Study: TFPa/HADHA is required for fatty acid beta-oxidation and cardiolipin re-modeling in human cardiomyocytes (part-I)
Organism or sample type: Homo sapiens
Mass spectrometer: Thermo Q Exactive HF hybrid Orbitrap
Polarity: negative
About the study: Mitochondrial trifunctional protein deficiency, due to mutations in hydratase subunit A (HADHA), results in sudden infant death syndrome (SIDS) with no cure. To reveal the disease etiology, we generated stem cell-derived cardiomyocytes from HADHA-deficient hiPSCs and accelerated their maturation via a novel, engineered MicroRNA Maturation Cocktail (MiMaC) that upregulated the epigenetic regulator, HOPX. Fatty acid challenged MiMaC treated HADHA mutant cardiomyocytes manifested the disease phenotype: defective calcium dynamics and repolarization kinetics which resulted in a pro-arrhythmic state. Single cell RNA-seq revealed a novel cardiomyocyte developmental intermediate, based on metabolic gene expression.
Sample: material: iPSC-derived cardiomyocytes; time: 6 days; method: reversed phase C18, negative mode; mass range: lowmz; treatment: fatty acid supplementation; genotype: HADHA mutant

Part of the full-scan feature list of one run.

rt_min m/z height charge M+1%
6.40 677.5374 4.0e5 1 42
6.40 155.8974 3.9e5 - -
6.40 637.5535 2.3e5 - -
6.40 149.8825 1.7e5 - -
6.40 663.5219 1.6e5 - -
6.40 156.1481 1.5e5 - -
6.40 156.6372 1.3e5 - -
6.40 212.1296 8.0e5 - -
6.40 655.5635 2.5e5 1 58
6.41 784.5484 3.2e5 1 57
6.41 212.0971 1.6e5 - -
6.41 212.0490 1.3e5 - -
6.42 832.6455 3.2e5 1 58
6.42 770.5333 1.8e5 - -
6.42 818.6297 1.4e5 - -
6.42 838.5586 1.3e5 - -
6.42 681.4889 1.3e5 - -
6.43 212.0208 6.2e5 - -
6.43 118.0398 5.0e5 - -
6.43 144.0556 3.2e5 - -
6.43 780.5923 9.2e5 1 45
6.43 367.2441 6.5e5 - -
6.43 114.9350 2.2e5 - -
6.43 115.0752 1.7e5 - -
6.45 212.0157 7.3e5 - -
6.45 156.0557 1.5e5 - -
6.45 786.5206 2.0e5 - -
6.46 810.5645 5.8e5 - -
6.46 146.9649 3.4e5 - -
6.46 425.4277 3.2e5 - -
6.46 796.5500 3.1e5 1 53
6.46 369.2411 2.4e5 - -
6.46 469.4262 1.9e5 - -
6.46 107.0238 1.9e5 - -
6.46 813.5397 1.7e5 - -
6.48 212.0557 2.3e5 - -
6.48 156.9800 1.5e5 - -
6.48 115.9195 4.9e5 - -
6.48 394.2631 4.8e5 1 23
6.48 139.0059 4.0e5 - -
6.48 811.5680 3.0e5 - -
6.48 122.0348 2.4e5 - -
6.48 182.1402 1.6e5 - -
6.48 121.0283 1.5e5 - -
6.48 805.5942 1.5e5 - -
6.48 638.5737 1.3e5 - -
6.49 766.5770 6.6e5 1 38
6.49 450.3152 4.1e5 1 7
6.49 878.5913 3.0e5 1 54
6.49 626.5733 3.0e5 - -
6.49 134.8935 2.9e5 - -
6.49 493.3600 2.2e5 - -
6.49 864.5748 1.7e5 1 67
6.49 649.5896 1.7e5 1 27
6.49 383.1746 1.6e5 - -
6.49 311.1689 1.5e5 - -
6.49 136.8906 1.5e5 - -
6.49 368.2470 1.5e5 - -
6.49 473.2828 1.3e5 - -
6.49 791.5575 1.3e5 - -
6.49 379.2689 1.2e5 - -
6.50 635.5741 2.8e5 1 39
6.50 269.2124 1.3e5 - -
6.51 612.5578 2.3e5 1 20
6.51 212.9270 2.1e5 - -
6.51 621.5581 1.3e5 - -
6.52 804.5920 3.4e5 - -
6.52 779.5799 3.2e5 - -
6.52 211.2272 2.0e5 - -
6.52 605.4469 1.2e5 - -
6.52 297.2436 1.2e5 - -
6.52 886.6994 1.2e5 - -
6.53 704.5604 7.7e5 1 44
6.53 822.6035 2.5e5 1 53
6.53 208.3540 1.3e5 - -
6.54 212.1311 8.6e5 - -
6.54 577.4151 2.0e5 - -
6.54 304.2493 1.3e5 - -
6.55 212.0520 1.3e5 - -
6.56 212.0208 7.3e5 - -
6.56 659.5265 4.8e5 1 50
6.56 847.6448 3.7e5 - -
6.56 645.5105 2.7e5 1 44
6.56 286.1117 2.7e5 - -
6.56 288.0308 2.3e5 - -
6.56 118.0035 1.5e5 - -
6.56 850.6500 1.3e5 - -
6.57 314.0780 1.0e6 - -
6.57 241.0563 9.7e5 - -
6.57 315.0748 6.4e5 1 16
6.57 297.0471 6.1e5 1 21
6.57 797.6525 5.0e5 1 59
6.57 677.5372 5.0e5 1 56
6.57 1173.2917 3.9e5 1 109
6.57 731.5756 3.8e5 1 15
6.57 166.0396 3.5e5 - -
6.57 224.0270 3.5e5 - -
6.57 149.0085 3.4e5 - -
6.57 953.6958 3.3e5 1 53
6.57 939.6797 3.3e5 1 61
6.57 225.0250 3.2e5 - -
6.57 139.0059 2.4e5 - -
6.57 359.1534 1.9e5 - -
6.57 225.0618 1.9e5 - -
6.57 303.2331 1.6e5 - -
6.57 155.0703 1.5e5 - -
6.57 217.9231 1.5e5 - -
6.57 726.5821 1.4e5 - -
6.58 331.2675 4.8e5 1 22
6.58 663.5216 3.1e5 1 49
6.58 771.6379 2.1e5 - -
6.59 685.5421 7.1e5 1 51
6.59 671.5267 4.5e5 1 49
6.59 294.1794 1.7e5 - -
6.60 847.6865 7.1e5 1 15
6.60 119.0239 2.7e5 - -
6.60 116.0242 2.2e5 - -
6.60 927.6796 2.0e5 1 59
6.60 272.0961 1.9e5 - -
6.60 619.4621 1.6e5 - -
6.60 772.6439 1.6e5 - -
6.60 416.2843 1.3e5 - -
6.61 769.6241 5.0e5 1 67
6.61 848.6476 3.7e5 1 78
6.61 287.9944 3.2e5 - -
6.61 913.6644 2.7e5 1 44
6.61 821.6333 2.5e5 1 65
6.61 614.5481 2.3e5 - -
6.61 577.5679 2.3e5 - -
6.61 615.5428 2.1e5 - -
6.61 345.1371 1.5e5 - -
6.61 226.0903 1.3e5 - -
6.62 641.5675 3.3e5 - -
6.62 875.6616 3.0e5 1 34
6.62 132.3655 3.0e5 - -
6.62 114.9350 2.0e5 - -
6.62 171.1018 1.7e5 - -
6.62 861.6440 1.6e5 - -
6.62 690.5412 1.5e5 - -
6.62 132.3687 1.5e5 - -
6.62 132.6165 1.2e5 - -
6.64 212.0173 8.4e5 - -
6.64 874.6574 6.1e5 - -
6.64 613.5449 5.5e5 - -
6.64 716.5970 5.5e5 1 74
6.64 703.5527 5.4e5 - -
6.64 212.1277 5.0e5 - -
6.64 740.6426 3.9e5 1 48
6.64 689.5374 3.3e5 - -
6.64 860.6403 2.9e5 - -
6.64 737.5516 2.4e5 - -
6.64 565.4396 2.3e5 1 38
6.64 726.6261 2.0e5 1 57
6.64 882.6608 1.2e5 - -
6.65 127.0002 1.0e6 - -
6.65 743.6154 3.6e5 1 43
6.65 212.0966 1.6e5 - -
6.65 714.6268 1.5e5 1 29
6.66 690.5814 2.7e5 - -
6.66 822.6044 1.5e5 - -
6.67 133.0508 1.2e5 - -
6.68 208.3516 1.6e5 - -
6.68 166.0320 1.5e5 - -
6.68 900.6719 1.6e5 1 68
6.68 481.3307 1.4e5 - -
6.69 212.0557 2.7e5 - -
6.69 122.0347 2.2e5 - -
6.69 212.9218 2.1e5 - -
6.69 119.9457 1.5e5 - -
6.70 212.0900 4.5e5 - -
6.70 603.4768 2.1e5 - -
6.70 215.8973 1.6e5 - -
6.71 613.5057 3.6e5 1 42
6.71 132.0556 3.2e5 - -
6.71 212.9264 2.0e5 - -
6.71 212.1338 6.8e5 1 7
6.71 212.0523 1.4e5 - -
6.72 737.5520 8.0e5 - -
6.72 614.5483 6.1e5 - -
6.72 577.5680 3.6e5 1 37
6.72 114.9350 2.7e5 - -
6.72 619.4622 1.5e5 - -
6.73 146.9649 8.2e5 - -
6.73 615.5415 5.0e5 1 47
6.73 119.9457 2.1e5 - -
6.73 116.9713 1.5e5 - -
6.74 141.0000 5.1e5 - -
6.74 159.0665 2.2e5 - -
6.75 629.4924 1.0e6 1 38
6.75 738.5545 4.1e5 1 43
6.75 806.6088 2.2e5 1 49
6.75 746.5721 1.7e5 1 49
6.75 359.1533 1.6e5 - -
6.75 840.5764 1.5e5 - -
6.75 679.5082 9.4e5 1 46
6.75 706.5271 3.3e5 1 44
6.75 507.3750 2.2e5 1 43
6.75 303.2330 2.1e5 - -
6.75 854.5905 1.7e5 - -
6.75 577.4152 1.7e5 - -
6.75 285.2224 1.4e5 - -
6.76 139.0059 5.3e5 - -
6.76 325.1842 2.1e5 - -
6.76 236.9711 1.4e5 - -
6.77 212.1291 8.5e5 - -
6.77 120.0555 4.8e5 - -
6.77 114.9350 1.9e5 - -
6.77 379.2797 1.3e5 - -
6.78 212.1001 1.3e5 - -
6.78 214.0806 5.9e5 - -
6.78 729.5689 2.9e5 1 52
6.78 873.7077 2.3e5 1 72
6.78 715.5528 1.5e5 1 36
6.79 610.5789 7.7e5 1 52
6.79 596.5631 6.2e5 1 38
6.79 798.6029 4.3e5 1 50
6.79 681.5565 2.5e5 - -
6.79 865.5705 2.3e5 1 20
6.79 420.3229 1.3e5 - -
6.79 297.2435 1.2e5 - -
6.79 369.1590 1.2e5 - -
6.80 282.2520 1.8e5 - -
6.80 473.2824 1.5e5 - -
6.80 345.1375 1.4e5 - -
6.80 134.8935 1.3e5 - -
6.80 304.2474 1.3e5 - -
6.81 848.5801 4.0e5 1 50
6.81 854.6740 2.2e5 1 62
6.82 862.5957 7.4e5 1 52
6.82 845.6475 6.3e5 1 63
6.82 844.6444 6.1e5 - -
6.82 868.6898 4.9e5 1 67
6.82 871.6601 3.7e5 1 43
6.82 109.0395 3.6e5 - -
6.82 838.5516 2.4e5 1 55
6.82 133.0396 1.3e5 - -
6.82 195.1481 1.3e5 - -
6.82 605.4467 1.2e5 - -
6.82 678.6054 7.0e5 1 40
6.82 818.6299 5.1e5 1 62
6.83 664.5892 6.2e5 1 38
6.83 752.5512 4.8e5 1 63
6.83 842.6740 4.1e5 1 53
6.83 592.5671 3.7e5 1 31
6.83 155.0703 1.2e5 - -
6.83 203.0568 1.2e5 - -
6.84 212.0145 4.6e5 - -
6.84 828.6590 2.1e5 1 57
6.84 114.9350 2.0e5 - -
6.85 212.0862 9.9e5 - -
6.85 657.5695 2.2e5 - -
6.86 622.5786 7.9e5 - -
6.86 636.5945 7.0e5 1 48
6.88 141.0000 5.4e5 - -
6.88 111.0188 1.3e5 - -
6.89 212.0652 9.3e5 - -
6.89 612.5499 2.2e5 1 40
6.89 311.1689 1.4e5 - -
6.90 859.6932 4.2e5 1 51
6.90 799.6066 1.8e5 - -
6.90 846.6810 1.2e5 - -
6.91 682.5764 7.6e5 - -
6.91 527.4473 4.8e5 1 39
6.91 208.3543 1.2e5 - -
6.92 705.5684 1.6e5 - -
6.92 804.5824 4.0e5 1 64
6.92 664.5893 3.5e5 1 58
6.92 121.0395 1.9e5 - -
6.92 644.5990 1.9e5 - -
6.92 403.3066 1.5e5 - -
6.92 143.9903 1.5e5 - -
6.92 864.6110 1.2e5 1 36
6.93 654.5602 5.9e5 - -
6.93 678.6050 5.4e5 1 50
6.93 683.5778 3.1e5 - -
6.93 122.0347 2.1e5 - -
6.93 845.6781 2.1e5 - -
6.93 778.5669 1.4e5 1 68
6.94 212.0967 1.7e5 - -
6.94 212.0490 1.3e5 - -
6.96 215.8990 1.6e5 - -
6.97 115.9195 7.2e5 - -
6.97 394.2630 7.2e5 1 22
6.97 508.3498 1.5e5 - -
6.97 159.9780 1.4e5 - -
6.98 220.0197 1.9e5 - -
6.98 806.6079 1.3e5 1 68
6.98 116.9196 1.2e5 - -
6.99 116.9712 2.0e5 - -
7.00 212.0932 2.5e5 - -
7.00 156.9800 2.4e5 - -
7.00 143.9903 1.5e5 - -
7.00 369.2408 4.6e5 1 27
7.00 368.2473 3.8e5 - -
7.00 119.9458 3.8e5 - -
7.00 114.9349 2.0e5 - -
7.00 481.3308 1.7e5 1 49
7.00 160.9728 1.6e5 - -
7.01 116.9273 6.0e5 - -
7.01 159.9746 5.0e5 - -
7.02 130.0399 4.1e5 - -
7.02 270.9750 1.6e5 - -
7.02 134.0711 1.2e5 - -
7.03 212.9254 2.0e5 - -
7.03 166.0396 1.2e5 - -
7.04 212.0147 5.4e5 - -
7.05 223.0278 6.8e5 - -
7.05 241.0562 2.5e5 - -
7.05 240.0587 2.2e5 - -
7.05 297.0472 2.0e5 - -
7.05 692.5567 1.6e5 - -
7.06 687.5575 1.6e5 - -
7.06 212.1303 9.0e5 - -
7.06 214.0807 6.6e5 - -
7.07 676.5989 3.7e5 1 65
7.07 675.6164 1.4e5 - -
7.07 304.2478 1.4e5 - -
7.07 637.2960 1.3e5 - -
7.08 705.5695 6.8e5 1 55
7.08 162.9011 4.4e5 - -
7.08 159.3972 3.9e5 - -
7.08 730.5766 3.3e5 - -
7.08 162.9055 2.3e5 - -
7.08 749.5727 2.1e5 1 23
7.08 159.4014 2.1e5 - -
7.08 163.1520 1.7e5 - -
7.08 279.2329 1.6e5 - -
7.08 159.6482 1.5e5 - -
7.08 156.8902 1.5e5 - -
7.08 163.6449 1.5e5 - -
7.08 665.5850 1.5e5 - -
7.08 667.5994 1.5e5 - -
7.08 651.9137 1.4e5 - -
7.08 841.5730 1.3e5 - -
7.08 838.5958 3.8e5 1 37
7.08 691.5528 3.0e5 - -
7.08 788.5457 2.0e5 - -
7.08 683.5948 1.6e5 - -
7.08 692.5942 1.4e5 - -
7.09 157.0510 2.0e5 - -
7.09 135.0347 1.8e5 - -
7.09 814.5517 1.7e5 - -
7.09 276.9916 1.6e5 - -
7.09 709.5202 1.5e5 - -
7.10 106.0398 5.1e5 - -
7.11 724.6472 4.8e5 1 41
7.11 710.6315 3.5e5 1 47
7.11 114.9350 2.4e5 - -
7.11 145.0508 1.8e5 - -
7.11 284.9905 1.4e5 - -
7.11 262.9763 1.3e5 - -
7.12 212.1323 8.0e5 - -
7.12 700.6026 4.4e5 1 67
7.12 731.5829 3.2e5 1 63
7.13 727.6215 3.6e5 1 55
7.13 122.0347 2.7e5 - -
7.13 717.5687 2.1e5 1 42
7.13 352.9780 1.3e5 - -
7.13 379.2690 1.2e5 - -
7.13 102.9307 1.2e5 - -
7.14 139.0059 3.5e5 - -
7.14 698.6313 1.3e5 - -
7.14 668.5765 1.4e5 - -
7.14 695.5957 1.3e5 1 55
7.14 209.0041 1.2e5 - -
7.15 146.9649 8.9e5 - -
7.15 160.9729 1.5e5 - -
7.15 370.2441 1.5e5 - -
7.17 220.0196 2.0e5 - -
7.17 208.3534 1.6e5 - -
7.18 114.9351 2.3e5 - -
7.19 115.0289 1.2e5 - -
7.20 899.7239 3.4e5 1 59
7.20 416.2842 1.6e5 - -
7.20 171.0665 1.3e5 - -
7.20 212.0966 1.3e5 - -
7.20 782.6082 8.1e5 1 50
7.20 450.3151 2.2e5 - -
7.20 885.7081 1.9e5 1 48
7.20 877.6850 1.3e5 - -
7.20 272.0961 1.3e5 - -
7.20 759.6122 1.2e5 - -
7.21 849.6641 4.2e5 - -
7.21 861.6987 4.2e5 - -
7.21 955.7117 2.9e5 1 60
7.21 687.5578 2.9e5 1 34
7.21 942.6984 2.4e5 1 36
7.21 673.5422 1.7e5 - -
7.21 927.6803 1.3e5 - -
7.21 876.7208 1.3e5 - -
7.21 259.1188 1.3e5 - -
7.22 731.5843 2.3e5 - -
7.22 212.9269 2.2e5 - -
7.22 211.2271 2.1e5 - -
7.23 212.0184 8.4e5 - -
7.23 215.8981 1.7e5 - -
7.23 208.3511 1.6e5 - -
7.23 876.6785 2.8e5 - -
7.23 851.6637 2.0e5 - -
7.23 114.9350 1.8e5 - -
